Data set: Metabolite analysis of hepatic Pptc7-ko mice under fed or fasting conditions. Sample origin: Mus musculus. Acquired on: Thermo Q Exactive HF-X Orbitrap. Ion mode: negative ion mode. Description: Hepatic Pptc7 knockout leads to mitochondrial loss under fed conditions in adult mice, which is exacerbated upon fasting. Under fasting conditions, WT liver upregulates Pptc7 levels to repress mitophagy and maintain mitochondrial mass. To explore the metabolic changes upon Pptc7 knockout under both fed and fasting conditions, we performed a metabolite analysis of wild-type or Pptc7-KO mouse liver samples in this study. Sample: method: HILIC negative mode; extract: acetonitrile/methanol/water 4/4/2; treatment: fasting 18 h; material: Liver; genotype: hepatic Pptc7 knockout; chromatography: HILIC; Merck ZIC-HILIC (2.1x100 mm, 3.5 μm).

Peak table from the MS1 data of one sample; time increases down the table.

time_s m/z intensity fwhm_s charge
671 266.9401 2.5e7 4 -
671 210.9102 6.2e6 4 -
671 362.9281 5.3e6 4 1
672 188.9621 1.1e8 3 1
672 282.9447 1.3e7 3 -
672 342.9114 8.4e6 3 1
672 189.9616 5.3e6 3 -
673 579.0279 2.1e8 3 1
673 289.0101 9.9e7 3 1
673 402.9950 3.1e7 3 1
673 386.0337 1.7e7 4 1
673 289.5118 1.7e7 3 2
673 300.0010 1.3e7 4 1
673 375.9926 1.2e7 3 2
673 657.0051 8.4e6 2 1
673 174.9368 7.7e6 4 -
673 175.0242 7.1e6 4 -
673 601.0098 6.0e6 4 1
673 113.0235 5.7e6 4 -
673 225.0072 1.2e7 3 1
674 504.0001 3.3e7 3 1
674 426.0226 1.5e8 4 1
674 194.9054 3.6e7 7 -
674 82.9532 2.1e7 17 -
674 84.9502 7.0e6 15 -
674 195.0505 6.9e6 10 1
674 310.9021 6.7e6 6 1
674 448.0044 6.6e6 4 1
674 195.9053 5.2e6 9 -
675 88.9871 1.3e7 6 1
675 205.0350 6.9e6 7 1
676 347.0400 4.5e7 4 1
676 325.5196 1.2e7 4 2
676 425.0175 8.6e6 4 -
676 220.1187 8.2e6 5 1
677 128.0345 6.0e6 24 -
678 171.0058 4.7e8 4 1
678 343.0202 8.1e7 3 1
678 402.9870 5.2e7 3 1
678 78.9581 3.5e7 5 -
678 366.9657 1.6e7 3 1
678 248.9837 1.9e8 5 1
678 212.9622 5.3e7 5 1
678 270.9319 2.0e7 5 -
678 444.9433 1.1e7 3 1
678 384.9767 1.1e7 3 1
678 426.9325 9.9e6 3 1
678 230.9730 9.7e6 5 -
678 348.9091 9.1e6 4 1
678 249.9833 6.8e6 5 -
679 326.9612 3.7e7 6 1
679 371.5384 3.5e7 3 2
679 344.9717 5.6e6 6 1
679 146.0451 1.9e7 6 1
679 190.0352 6.5e6 6 -
680 191.0192 3.7e7 7 1
680 88.9871 9.9e6 5 -
681 229.0117 4.1e7 4 1
681 306.9893 1.0e7 3 1
681 116.9276 5.9e6 12 -
681 214.0482 6.0e7 4 1
681 604.0704 7.6e6 3 1
686 235.9534 2.2e7 13 -
686 288.1454 6.5e6 5 1
686 145.0498 6.4e6 5 1
689 445.0534 1.8e7 4 1
690 208.9342 9.6e6 14 -
690 232.9245 2.8e7 17 -
690 313.9311 1.7e7 11 -
690 310.9022 1.2e7 14 -
690 292.8917 1.0e7 14 -
690 370.8689 9.2e6 11 1
690 252.4855 6.8e6 3 -
691 391.9085 5.8e6 10 1
691 146.9652 7.1e6 10 -
692 94.9797 1.3e7 47 -
694 194.9054 2.3e7 3 -
694 289.0332 1.2e7 3 1
694 546.0758 5.5e6 3 2
694 191.0192 3.3e7 13 -
694 88.9871 6.5e6 3 -
695 535.0849 3.8e7 3 2
695 440.0283 2.4e7 3 1
695 322.0447 2.4e7 4 1
695 166.9745 1.5e7 3 1
695 244.9523 1.2e7 2 -
695 210.0282 5.7e6 4 -
696 362.0510 1.5e8 3 1
697 78.9580 8.5e7 9 -
697 96.9687 2.6e8 7 1
697 194.9460 5.2e7 5 -
697 275.1250 1.9e7 4 1
697 176.9353 1.8e7 5 -
698 254.9133 2.2e7 8 -
698 178.9721 8.4e6 10 -
698 196.8944 8.2e6 9 -
698 216.9281 6.8e6 6 -
698 314.8801 2.2e7 9 -
698 434.8135 6.0e6 9 -
699 96.9594 9.2e6 9 -
